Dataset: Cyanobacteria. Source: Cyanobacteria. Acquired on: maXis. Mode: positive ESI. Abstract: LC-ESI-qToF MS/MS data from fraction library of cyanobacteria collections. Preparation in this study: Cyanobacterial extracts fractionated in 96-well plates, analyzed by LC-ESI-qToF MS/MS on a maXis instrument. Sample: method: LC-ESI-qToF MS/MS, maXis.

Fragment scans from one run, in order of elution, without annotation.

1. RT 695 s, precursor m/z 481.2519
  [74.882,19]
  [122.095,20]
  [133.095,23]
  [143.939,24]
  [149.025,30]
  [158.868,32]
  [226.956,45]
  [239.142,20]
  [243.122,23]
  [256.300,24]
  [269.126,21]
  [270.273,26]
  [287.141,19]
  [356.152,21]
  [377.179,22]
  [395.123,20]
  [411.265,19]
  [417.141,24]
  [437.411,18]
  [438.209,21]
  [441.295,100]
  [442.297,44]
  [443.300,37]
  [450.234,26]
  [478.293,23]
  [479.094,19]
  [479.270,24]
  [479.364,22]

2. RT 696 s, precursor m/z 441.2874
  [130.993,6]
  [141.133,8]
  [197.972,7]
  [226.962,6]
  [236.983,7]
  [274.051,6]
  [315.149,7]
  [371.163,6]
  [372.225,6]
  [376.244,5]
  [377.125,6]
  [399.243,7]
  [401.058,8]
  [409.265,7]
  [428.009,6]
  [438.240,14]
  [438.305,10]
  [438.504,95]
  [438.675,6]
  [439.072,5]
  [439.159,6]
  [439.205,7]
  [439.246,6]
  [439.317,11]
  [439.393,8]
  [439.506,100]

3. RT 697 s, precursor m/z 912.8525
  [108.084,8]
  [156.021,10]
  [200.952,9]
  [226.952,22]
  [227.961,14]
  [235.265,8]
  [262.224,9]
  [265.958,15]
  [304.942,9]
  [315.195,9]
  [340.227,11]
  [362.926,8]
  [363.926,10]
  [366.874,9]
  [367.221,8]
  [394.786,8]
  [477.218,9]
  [491.530,8]
  [494.567,100]
  [495.564,31]
  [496.573,16]
  [641.401,8]
  [677.067,9]
  [677.916,8]
  [834.333,10]
  [849.037,9]
  [879.763,8]
  [908.646,11]

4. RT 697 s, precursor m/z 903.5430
  [158.962,20]
  [206.876,9]
  [209.048,12]
  [226.952,100]
  [227.962,12]
  [261.177,10]
  [289.188,9]
  [294.936,14]
  [311.293,9]
  [320.864,13]
  [341.119,9]
  [362.922,14]
  [363.928,23]
  [390.229,10]
  [401.253,10]
  [430.913,30]
  [430.981,10]
  [463.358,10]
  [498.899,15]
  [533.297,11]
  [566.887,9]
  [576.885,11]
  [634.878,13]
  [702.859,17]
  [703.873,12]
  [725.960,10]
  [879.297,11]
  [901.564,26]

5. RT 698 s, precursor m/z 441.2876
  [127.146,11]
  [172.113,11]
  [179.004,11]
  [186.224,12]
  [193.047,14]
  [226.953,7]
  [227.198,11]
  [236.986,11]
  [257.138,12]
  [259.078,9]
  [284.298,9]
  [319.135,9]
  [371.220,10]
  [373.216,11]
  [379.199,12]
  [385.154,9]
  [388.210,9]
  [395.173,11]
  [419.215,8]
  [438.237,38]
  [438.411,9]
  [438.505,100]
  [439.194,10]
  [439.236,9]
  [439.506,82]

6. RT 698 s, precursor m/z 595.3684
  [108.086,37]
  [135.000,27]
  [170.113,31]
  [184.891,34]
  [221.967,37]
  [226.952,85]
  [243.118,29]
  [264.274,30]
  [282.316,32]
  [285.221,27]
  [317.137,29]
  [335.136,34]
  [349.762,41]
  [362.923,66]
  [393.185,84]
  [395.184,55]
  [437.222,28]
  [456.837,31]
  [490.295,27]
  [492.547,42]
  [522.602,29]
  [523.266,27]
  [524.821,32]
  [525.285,100]
  [526.291,40]
  [550.603,29]
  [593.378,32]
  [593.666,35]

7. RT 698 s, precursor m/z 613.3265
  [135.002,43]
  [147.960,36]
  [150.049,41]
  [158.962,100]
  [167.054,38]
  [180.090,39]
  [226.950,49]
  [241.090,37]
  [259.113,45]
  [281.052,59]
  [282.974,41]
  [283.255,43]
  [299.054,46]
  [320.872,37]
  [355.065,37]
  [379.924,37]
  [402.969,43]
  [407.110,43]
  [420.231,42]
  [443.293,38]
  [475.290,40]
  [511.232,51]
  [568.266,37]
  [610.371,47]
  [611.148,37]
  [611.191,64]
  [611.322,62]
  [611.350,75]

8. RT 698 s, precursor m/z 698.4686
  [158.962,13]
  [182.144,8]
  [218.918,9]
  [226.950,100]
  [227.954,8]
  [257.074,8]
  [292.908,8]
  [294.934,13]
  [311.288,11]
  [312.296,8]
  [356.951,8]
  [358.155,8]
  [362.923,26]
  [368.220,8]
  [373.189,9]
  [412.221,9]
  [421.222,8]
  [430.914,42]
  [456.321,11]
  [498.894,14]
  [558.757,8]
  [563.830,8]
  [566.890,25]
  [567.894,10]
  [694.469,9]
  [694.953,9]
  [696.444,12]
  [696.510,17]

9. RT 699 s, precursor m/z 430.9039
  [111.113,3]
  [113.041,3]
  [155.066,3]
  [158.963,12]
  [165.118,3]
  [177.111,2]
  [184.891,2]
  [197.075,3]
  [197.972,3]
  [219.137,3]
  [226.952,100]
  [227.955,4]
  [228.956,5]
  [250.887,3]
  [252.864,3]
  [265.275,3]
  [311.293,3]
  [375.195,2]
  [398.305,3]
  [415.243,3]
  [428.323,3]
  [428.380,2]
  [428.430,3]
  [429.170,5]
  [429.213,3]
  [429.273,6]
  [429.316,17]
  [429.378,5]

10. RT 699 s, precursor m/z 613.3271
  [168.059,31]
  [193.020,34]
  [239.092,36]
  [245.096,34]
  [261.081,34]
  [267.002,33]
  [285.007,32]
  [286.016,40]
  [299.062,39]
  [309.029,38]
  [311.289,31]
  [312.308,66]
  [330.964,33]
  [341.012,49]
  [346.973,38]
  [355.067,100]
  [357.064,40]
  [418.991,32]
  [420.399,36]
  [421.203,39]
  [549.479,35]
  [609.690,42]
  [610.189,44]
  [610.380,66]
  [610.414,55]
  [611.177,88]
  [611.216,60]
  [611.402,50]

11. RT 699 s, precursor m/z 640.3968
  [122.097,71]
  [141.088,59]
  [158.964,75]
  [163.000,68]
  [223.131,64]
  [231.108,59]
  [255.228,77]
  [330.240,64]
  [359.260,77]
  [373.171,67]
  [391.189,58]
  [402.945,71]
  [430.289,77]
  [439.231,70]
  [440.946,71]
  [442.866,61]
  [469.331,61]
  [475.204,61]
  [477.119,64]
  [504.954,61]
  [569.370,100]
  [570.312,97]
  [592.369,59]
  [606.394,57]
  [624.387,61]
  [626.303,58]
  [638.215,99]
  [638.671,65]

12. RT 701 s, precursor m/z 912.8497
  [134.906,6]
  [150.138,8]
  [158.966,8]
  [184.891,8]
  [226.953,22]
  [243.939,9]
  [245.097,6]
  [294.942,11]
  [299.195,8]
  [313.069,7]
  [362.974,7]
  [363.915,6]
  [375.938,8]
  [383.268,6]
  [405.843,6]
  [453.368,6]
  [494.564,100]
  [495.569,32]
  [498.927,8]
  [566.886,9]
  [598.873,7]
  [605.896,9]
  [677.792,7]
  [719.867,6]
  [770.860,6]
  [908.881,6]
  [909.559,7]
  [909.650,7]

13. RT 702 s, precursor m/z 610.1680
  [147.064,10]
  [149.042,15]
  [158.959,13]
  [200.957,13]
  [221.085,27]
  [247.170,9]
  [266.998,20]
  [268.000,11]
  [281.052,28]
  [285.007,23]
  [286.040,9]
  [299.061,21]
  [302.059,13]
  [327.967,10]
  [355.071,100]
  [356.070,21]
  [357.068,24]
  [362.986,9]
  [374.076,11]
  [400.986,11]
  [419.000,12]
  [419.191,10]
  [443.297,13]
  [567.444,10]
  [607.393,18]
  [607.587,11]
  [608.384,11]
  [608.665,17]

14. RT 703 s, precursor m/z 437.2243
  [167.006,45]
  [185.883,38]
  [232.976,45]
  [252.884,44]
  [278.923,48]
  [282.313,41]
  [320.869,100]
  [372.165,35]
  [377.226,34]
  [434.292,39]
  [434.362,38]
  [434.751,46]
  [435.214,74]
  [435.290,43]

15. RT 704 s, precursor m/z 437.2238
  [129.985,58]
  [163.072,63]
  [165.014,78]
  [166.017,61]
  [171.065,66]
  [172.121,78]
  [175.018,61]
  [184.891,72]
  [185.894,70]
  [232.976,61]
  [252.885,70]
  [253.872,63]
  [300.984,69]
  [301.143,72]
  [302.173,81]
  [311.845,76]
  [317.216,61]
  [320.867,64]
  [361.115,70]
  [367.118,63]
  [368.309,78]
  [371.162,87]
  [374.264,63]
  [402.782,94]
  [434.216,67]
  [434.287,100]
  [434.332,64]
  [435.237,90]

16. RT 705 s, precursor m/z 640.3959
  [94.070,63]
  [106.953,59]
  [121.103,55]
  [129.985,63]
  [226.951,100]
  [234.208,57]
  [250.053,66]
  [254.287,67]
  [275.101,54]
  [284.259,66]
  [287.148,66]
  [304.964,49]
  [402.954,53]
  [427.212,83]
  [435.083,61]
  [458.953,63]
  [475.196,92]
  [496.259,53]
  [538.956,52]
  [569.313,75]
  [575.296,55]
  [596.469,54]
  [636.384,64]
  [637.311,78]
  [637.375,57]
  [637.481,53]
  [638.208,89]
  [638.664,51]

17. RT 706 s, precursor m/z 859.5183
  [111.113,23]
  [158.967,23]
  [175.956,27]
  [186.026,24]
  [217.102,22]
  [224.886,28]
  [226.952,100]
  [252.877,35]
  [265.969,23]
  [315.227,24]
  [362.941,39]
  [449.993,34]
  [460.928,26]
  [496.582,23]
  [549.391,23]
  [557.048,24]
  [583.885,23]
  [586.417,23]
  [638.841,22]
  [651.871,22]
  [658.055,25]
  [660.835,24]
  [674.884,23]
  [702.870,24]
  [719.924,27]
  [774.435,22]
  [783.856,22]
  [812.782,22]

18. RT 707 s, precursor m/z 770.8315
  [106.066,8]
  [108.082,6]
  [135.003,9]
  [226.952,100]
  [227.964,6]
  [284.916,8]
  [292.963,7]
  [294.943,16]
  [299.725,7]
  [304.272,8]
  [316.946,7]
  [329.048,8]
  [362.923,30]
  [362.974,7]
  [402.318,7]
  [414.442,8]
  [430.914,27]
  [494.562,6]
  [498.903,34]
  [499.907,8]
  [521.216,8]
  [563.307,8]
  [566.886,21]
  [567.874,8]
  [634.872,37]
  [702.865,21]
  [767.531,12]
  [767.613,8]

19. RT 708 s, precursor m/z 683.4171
  [111.040,31]
  [155.068,29]
  [165.011,28]
  [175.039,30]
  [184.888,29]
  [215.131,31]
  [226.950,100]
  [251.079,31]
  [281.908,27]
  [297.276,32]
  [311.289,58]
  [324.928,29]
  [342.963,28]
  [392.938,28]
  [421.248,26]
  [463.251,28]
  [469.913,35]
  [485.948,27]
  [486.281,48]
  [597.316,29]
  [613.342,32]
  [614.330,43]
  [621.447,27]
  [639.544,27]
  [647.872,30]
  [668.854,27]
  [681.412,71]
  [681.785,35]

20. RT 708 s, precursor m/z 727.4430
  [158.962,40]
  [169.217,21]
  [189.163,24]
  [226.952,32]
  [244.150,28]
  [262.105,26]
  [267.981,26]
  [272.161,22]
  [294.938,24]
  [311.307,32]
  [320.852,21]
  [352.167,28]
  [443.126,29]
  [453.872,22]
  [456.846,26]
  [490.869,27]
  [495.332,24]
  [501.302,24]
  [660.328,29]
  [661.447,24]
  [683.399,23]
  [685.431,100]
  [686.439,41]
  [688.360,26]
  [724.447,22]
  [724.952,28]
  [725.438,25]
  [725.480,25]

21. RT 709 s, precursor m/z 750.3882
  [143.081,4]
  [148.048,4]
  [190.139,3]
  [226.954,9]
  [236.984,3]
  [265.975,3]
  [294.932,4]
  [317.067,4]
  [430.920,4]
  [481.908,3]
  [494.573,6]
  [495.558,3]
  [580.308,3]
  [653.308,4]
  [654.344,4]
  [681.596,5]
  [683.433,3]
  [693.347,7]
  [694.359,4]
  [695.365,6]
  [696.341,4]
  [709.379,100]
  [710.382,45]
  [711.379,71]
  [712.383,19]
  [746.852,9]
  [747.854,18]
  [748.752,3]

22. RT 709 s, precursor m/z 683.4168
  [158.966,50]
  [159.076,50]
  [184.888,41]
  [209.043,44]
  [226.949,79]
  [249.122,48]
  [263.195,50]
  [272.180,45]
  [281.060,46]
  [282.312,41]
  [322.143,39]
  [336.942,43]
  [339.977,45]
  [346.788,44]
  [368.202,42]
  [401.964,48]
  [430.921,45]
  [492.118,40]
  [496.272,44]
  [551.337,40]
  [553.475,41]
  [584.722,41]
  [601.246,45]
  [613.337,55]
  [614.347,100]
  [617.144,42]
  [679.444,42]
  [680.505,43]

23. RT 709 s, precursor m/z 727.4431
  [122.095,48]
  [152.045,33]
  [155.059,35]
  [159.041,28]
  [164.059,27]
  [196.860,29]
  [226.950,29]
  [227.950,30]
  [228.147,29]
  [250.894,29]
  [257.109,40]
  [268.963,28]
  [315.185,27]
  [320.862,28]
  [321.858,33]
  [362.940,30]
  [441.415,31]
  [464.250,28]
  [653.118,29]
  [656.484,29]
  [657.362,66]
  [659.373,29]
  [685.433,100]
  [686.446,54]
  [687.265,29]
  [687.453,52]
  [695.453,35]
  [725.458,42]

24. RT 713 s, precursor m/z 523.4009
  [136.108,30]
  [195.060,30]
  [270.315,65]
  [283.330,29]
  [295.185,32]
  [299.346,44]
  [310.009,32]
  [312.323,68]
  [320.871,44]
  [325.215,53]
  [326.232,29]
  [340.363,55]
  [355.240,28]
  [388.851,37]
  [444.518,29]
  [454.776,29]
  [476.845,37]
  [483.342,30]
  [510.199,33]
  [515.499,28]
  [520.555,66]
  [520.761,32]
  [521.166,33]
  [521.204,32]
  [521.304,100]
  [521.346,88]
  [521.374,57]
  [521.403,46]

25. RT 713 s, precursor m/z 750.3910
  [693.350,6]
  [709.381,100]
  [710.383,41]
  [711.381,41]
  [712.382,14]
  [713.385,4]
  [746.843,3]
  [747.848,2]

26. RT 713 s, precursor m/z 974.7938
  [158.963,9]
  [194.960,9]
  [200.952,9]
  [226.951,100]
  [252.871,9]
  [294.940,9]
  [355.229,10]
  [362.930,48]
  [363.247,9]
  [363.926,10]
  [378.235,9]
  [430.913,27]
  [431.921,9]
  [465.228,9]
  [471.926,10]
  [478.159,10]
  [494.567,10]
  [498.909,13]
  [523.595,9]
  [566.887,14]
  [634.862,11]
  [702.863,33]
  [703.866,9]
  [770.852,14]
  [802.834,9]
  [858.767,9]
  [906.806,14]
  [941.682,12]

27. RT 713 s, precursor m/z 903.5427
  [130.161,8]
  [136.113,9]
  [158.963,16]
  [226.907,9]
  [226.951,100]
  [227.952,13]
  [251.985,9]
  [257.093,8]
  [265.970,15]
  [287.124,12]
  [293.986,8]
  [294.943,11]
  [357.140,9]
  [362.928,23]
  [430.914,22]
  [434.012,9]
  [498.898,24]
  [521.257,8]
  [563.402,9]
  [634.879,30]
  [635.866,12]
  [683.467,9]
  [693.953,8]
  [702.857,22]
  [712.916,10]
  [770.850,17]
  [837.642,9]
  [838.829,14]

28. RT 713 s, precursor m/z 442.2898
  [90.975,76]
  [127.150,70]
  [129.984,78]
  [144.099,76]
  [158.106,70]
  [210.042,93]
  [221.112,80]
  [250.875,83]
  [257.250,72]
  [265.959,85]
  [275.100,69]
  [286.312,70]
  [286.335,83]
  [307.017,83]
  [311.300,69]
  [315.160,81]
  [327.196,70]
  [332.868,69]
  [372.118,76]
  [397.381,70]
  [399.263,65]
  [439.233,70]
  [439.508,100]
  [440.224,67]
  [440.274,76]
  [440.507,54]

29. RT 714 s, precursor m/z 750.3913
  [693.346,4]
  [709.380,100]
  [710.384,42]
  [711.380,49]
  [712.383,15]
  [713.385,3]
  [746.847,2]
  [747.848,3]

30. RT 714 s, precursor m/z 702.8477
  [125.101,9]
  [127.146,9]
  [134.089,9]
  [147.120,25]
  [158.964,39]
  [189.174,9]
  [200.957,9]
  [226.952,85]
  [227.957,11]
  [233.112,10]
  [289.101,32]
  [292.044,10]
  [294.934,15]
  [345.163,20]
  [346.160,11]
  [348.093,10]
  [362.928,33]
  [395.008,10]
  [401.234,9]
  [402.255,10]
  [429.984,9]
  [430.913,100]
  [498.901,25]
  [537.173,12]
  [566.885,11]
  [634.876,10]
  [699.599,13]
  [700.565,10]

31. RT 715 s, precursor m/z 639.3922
  [121.098,24]
  [122.097,29]
  [156.074,29]
  [174.134,24]
  [186.094,31]
  [199.032,32]
  [226.947,54]
  [247.132,27]
  [266.163,29]
  [283.262,33]
  [311.922,24]
  [360.181,24]
  [362.929,24]
  [431.919,24]
  [437.189,25]
  [439.218,54]
  [440.230,30]
  [469.931,24]
  [473.206,29]
  [474.211,51]
  [475.197,32]
  [553.297,29]
  [569.312,100]
  [571.324,42]
  [620.490,34]
  [636.447,37]
  [636.928,31]
  [637.469,26]

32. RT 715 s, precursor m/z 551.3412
  [122.090,46]
  [138.091,44]
  [155.071,47]
  [156.076,59]
  [186.089,48]
  [189.029,49]
  [225.187,46]
  [226.950,100]
  [236.980,44]
  [254.290,52]
  [261.088,46]
  [265.960,51]
  [267.171,47]
  [282.322,75]
  [282.951,52]
  [296.338,53]
  [298.354,86]
  [362.223,48]
  [465.245,48]
  [466.254,52]
  [481.264,95]
  [482.529,45]
  [505.526,54]
  [506.578,54]
  [519.319,51]
  [548.581,71]
  [549.248,66]
  [549.343,67]

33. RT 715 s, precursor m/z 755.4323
  [226.951,6]
  [494.572,2]
  [632.424,2]
  [655.315,3]
  [656.310,2]
  [694.352,5]
  [695.350,13]
  [696.358,6]
  [709.380,3]
  [710.383,58]
  [711.380,100]
  [712.383,62]
  [713.382,25]
  [714.388,6]
  [751.415,2]
  [752.397,3]

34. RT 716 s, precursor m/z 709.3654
  [105.052,33]
  [197.972,44]
  [215.070,32]
  [226.954,100]
  [265.962,50]
  [271.064,31]
  [320.866,31]
  [345.158,38]
  [402.219,30]
  [415.099,34]
  [418.220,30]
  [426.360,30]
  [430.907,45]
  [436.948,39]
  [439.198,39]
  [470.919,33]
  [493.381,31]
  [495.273,71]
  [551.333,58]
  [607.394,44]
  [625.412,38]
  [663.456,52]
  [664.453,67]
  [705.430,59]
  [706.429,51]
  [706.515,58]
  [707.470,44]
  [707.550,44]

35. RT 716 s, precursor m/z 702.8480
  [133.100,11]
  [147.117,15]
  [158.965,41]
  [189.174,10]
  [226.951,96]
  [226.987,17]
  [227.953,14]
  [228.950,9]
  [266.969,9]
  [269.201,10]
  [289.096,19]
  [294.937,13]
  [305.072,14]
  [345.160,34]
  [346.164,15]
  [362.927,47]
  [387.964,9]
  [401.229,12]
  [430.914,100]
  [431.914,13]
  [469.915,11]
  [494.575,10]
  [498.900,48]
  [566.892,18]
  [634.872,18]
  [639.402,12]
  [699.738,9]
  [700.691,11]

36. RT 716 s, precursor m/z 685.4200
  [149.047,5]
  [158.961,10]
  [200.957,5]
  [214.134,5]
  [226.950,29]
  [233.158,6]
  [257.100,6]
  [258.963,5]
  [265.961,7]
  [271.076,9]
  [289.130,4]
  [294.115,5]
  [294.928,5]
  [311.293,7]
  [330.251,6]
  [344.926,6]
  [362.926,12]
  [383.135,5]
  [426.352,5]
  [429.084,5]
  [430.919,6]
  [448.976,6]
  [540.902,5]
  [616.363,5]
  [620.405,5]
  [651.948,5]
  [683.347,7]
  [683.433,100]

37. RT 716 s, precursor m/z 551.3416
  [173.038,40]
  [216.098,47]
  [226.949,40]
  [243.945,41]
  [254.283,52]
  [264.264,40]
  [265.962,45]
  [268.294,43]
  [281.934,48]
  [287.156,41]
  [291.120,41]
  [298.359,44]
  [306.902,42]
  [338.310,63]
  [351.144,51]
  [379.920,52]
  [413.268,43]
  [418.805,45]
  [481.262,100]
  [482.275,66]
  [482.541,47]
  [483.289,43]
  [487.256,41]
  [531.979,43]
  [536.555,41]
  [548.849,46]
  [549.331,42]
  [549.416,44]

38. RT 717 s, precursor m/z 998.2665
  [205.176,20]
  [216.925,17]
  [225.076,21]
  [226.952,34]
  [281.050,24]
  [281.153,26]
  [300.056,18]
  [352.895,23]
  [355.071,100]
  [356.072,32]
  [357.065,28]
  [359.027,26]
  [360.032,23]
  [362.923,23]
  [371.102,54]
  [429.097,39]
  [430.917,19]
  [445.120,30]
  [447.118,27]
  [494.568,24]
  [520.147,18]
  [521.134,24]
  [525.828,21]
  [555.222,20]
  [556.380,18]
  [592.843,22]
  [595.142,28]
  [831.841,19]

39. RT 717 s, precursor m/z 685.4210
  [122.099,6]
  [214.157,7]
  [226.949,10]
  [251.045,6]
  [252.915,6]
  [265.972,6]
  [268.298,6]
  [343.001,6]
  [343.221,5]
  [353.835,6]
  [373.952,6]
  [383.143,6]
  [385.144,5]
  [413.192,5]
  [420.991,5]
  [430.095,5]
  [430.916,8]
  [521.589,6]
  [561.368,7]
  [571.303,6]
  [598.901,6]
  [604.475,6]
  [617.421,6]
  [620.535,5]
  [667.476,6]
  [682.703,7]
  [683.435,100]
  [683.707,8]

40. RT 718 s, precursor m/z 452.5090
  [122.101,76]
  [123.042,78]
  [123.117,82]
  [184.888,71]
  [228.225,98]
  [249.936,100]
  [253.716,82]
  [270.869,84]
  [315.164,71]
  [330.092,73]
  [351.742,73]
  [352.111,96]
  [378.204,90]
  [418.797,69]
  [423.203,96]
  [429.349,90]
  [436.408,76]
  [450.199,86]
  [450.230,78]

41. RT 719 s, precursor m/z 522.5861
  [122.095,42]
  [130.159,35]
  [185.887,41]
  [189.016,45]
  [217.123,46]
  [226.954,35]
  [230.733,40]
  [240.267,34]
  [270.280,40]
  [270.314,100]
  [271.078,37]
  [271.321,37]
  [282.318,39]
  [312.324,37]
  [320.902,42]
  [322.343,39]
  [340.036,44]
  [385.237,38]
  [388.862,37]
  [450.339,37]
  [518.308,35]
  [519.133,36]
  [519.379,46]
  [520.328,46]
  [520.556,39]
  [520.586,54]
  [520.785,45]
  [520.819,35]

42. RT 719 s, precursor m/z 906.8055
  [158.968,28]
  [226.952,100]
  [228.971,9]
  [244.941,10]
  [265.960,15]
  [294.938,18]
  [349.193,11]
  [362.929,44]
  [404.917,9]
  [414.366,10]
  [428.891,9]
  [430.911,22]
  [492.144,10]
  [494.563,25]
  [498.894,10]
  [499.909,11]
  [566.890,23]
  [574.732,10]
  [591.241,9]
  [634.871,28]
  [702.864,17]
  [770.854,31]
  [840.178,9]
  [846.540,12]
  [847.456,11]
  [865.152,9]
  [903.567,36]
  [904.567,16]

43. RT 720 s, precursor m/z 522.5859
  [184.885,75]
  [188.103,44]
  [191.021,41]
  [250.981,41]
  [253.877,40]
  [257.071,43]
  [266.962,41]
  [268.297,38]
  [270.315,100]
  [282.316,47]
  [305.954,43]
  [306.313,44]
  [322.343,45]
  [324.913,40]
  [339.042,42]
  [340.359,39]
  [420.288,44]
  [441.330,43]
  [465.527,40]
  [485.272,42]
  [491.327,48]
  [492.550,48]
  [502.336,45]
  [513.201,43]
  [517.519,39]
  [519.372,59]
  [519.835,44]
  [520.575,54]

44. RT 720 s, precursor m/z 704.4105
  [147.116,18]
  [158.965,41]
  [162.135,9]
  [226.951,100]
  [227.954,10]
  [265.964,11]
  [289.097,18]
  [292.016,12]
  [298.977,8]
  [305.073,9]
  [345.163,67]
  [346.164,29]
  [361.138,11]
  [362.924,36]
  [401.224,27]
  [413.199,8]
  [417.195,17]
  [430.913,48]
  [431.916,10]
  [432.918,8]
  [447.101,7]
  [495.267,9]
  [498.899,18]
  [566.885,12]
  [567.890,11]
  [663.445,10]
  [701.391,8]
  [701.608,9]

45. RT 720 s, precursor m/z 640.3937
  [108.080,42]
  [122.093,63]
  [123.102,43]
  [158.963,57]
  [216.107,54]
  [226.951,82]
  [265.962,59]
  [269.021,44]
  [271.921,42]
  [283.264,100]
  [283.319,40]
  [305.022,54]
  [311.243,43]
  [367.106,39]
  [368.961,43]
  [420.893,44]
  [437.193,41]
  [439.220,69]
  [473.199,86]
  [474.208,40]
  [502.934,41]
  [511.223,51]
  [569.323,83]
  [570.322,56]
  [618.409,42]
  [620.410,52]
  [636.739,58]
  [638.680,43]

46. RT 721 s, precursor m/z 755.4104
  [655.321,3]
  [694.352,2]
  [695.349,7]
  [696.349,5]
  [709.381,3]
  [710.384,42]
  [711.380,100]
  [712.382,60]
  [713.385,13]
  [714.387,3]
  [752.408,2]

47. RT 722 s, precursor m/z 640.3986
  [133.120,44]
  [158.964,80]
  [185.082,42]
  [190.092,45]
  [226.955,71]
  [228.962,44]
  [233.048,46]
  [261.138,45]
  [265.957,50]
  [271.989,44]
  [293.010,49]
  [299.121,48]
  [362.919,52]
  [365.247,69]
  [403.204,43]
  [428.234,42]
  [475.212,59]
  [476.218,44]
  [504.945,46]
  [507.136,42]
  [524.919,50]
  [555.403,50]
  [569.324,100]
  [605.888,53]
  [606.927,45]
  [636.478,50]
  [637.389,61]
  [638.508,71]

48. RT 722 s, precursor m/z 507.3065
  [111.043,60]
  [165.087,48]
  [210.111,46]
  [231.056,48]
  [236.239,48]
  [240.272,53]
  [254.281,55]
  [256.264,97]
  [259.113,88]
  [270.982,48]
  [284.299,69]
  [340.343,52]
  [381.194,66]
  [420.193,47]
  [421.215,57]
  [431.916,48]
  [437.231,79]
  [438.236,92]
  [441.288,98]
  [441.321,52]
  [442.305,74]
  [459.214,51]
  [461.367,53]
  [469.330,63]
  [504.518,77]
  [505.224,46]
  [505.332,73]
  [505.542,100]

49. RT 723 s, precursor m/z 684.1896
  [147.066,23]
  [149.046,40]
  [207.032,19]
  [221.083,26]
  [225.044,28]
  [226.951,22]
  [239.094,30]
  [240.092,16]
  [266.999,17]
  [267.997,13]
  [281.048,17]
  [282.054,17]
  [285.009,29]
  [299.063,16]
  [300.069,13]
  [311.295,14]
  [341.019,56]
  [343.016,21]
  [355.069,45]
  [359.026,44]
  [360.024,19]
  [362.031,17]
  [400.987,14]
  [429.089,100]
  [430.084,42]
  [430.911,13]
  [431.085,20]
  [614.345,18]

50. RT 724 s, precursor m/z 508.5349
  [129.988,36]
  [132.987,34]
  [135.007,38]
  [141.012,37]
  [158.973,46]
  [164.918,32]
  [165.133,40]
  [166.992,37]
  [171.060,43]
  [214.122,41]
  [226.950,32]
  [251.192,42]
  [254.286,44]
  [256.265,57]
  [261.135,39]
  [284.289,75]
  [285.295,32]
  [301.093,39]
  [381.204,40]
  [406.182,32]
  [417.867,32]
  [421.222,34]
  [437.238,84]
  [441.287,45]
  [442.294,80]
  [469.326,32]
  [506.294,46]
  [506.547,100]

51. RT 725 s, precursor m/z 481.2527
  [149.018,39]
  [162.944,32]
  [216.921,36]
  [217.930,45]
  [231.968,40]
  [244.940,37]
  [252.111,31]
  [256.254,31]
  [286.308,32]
  [297.163,32]
  [325.046,41]
  [337.201,33]
  [345.166,45]
  [347.262,35]
  [361.311,34]
  [377.024,36]
  [438.463,37]
  [439.130,31]
  [441.294,100]
  [442.298,36]
  [451.230,36]
  [461.312,45]
  [478.220,33]
  [478.253,33]
  [478.293,67]
  [479.274,49]
  [479.328,36]
  [479.481,36]
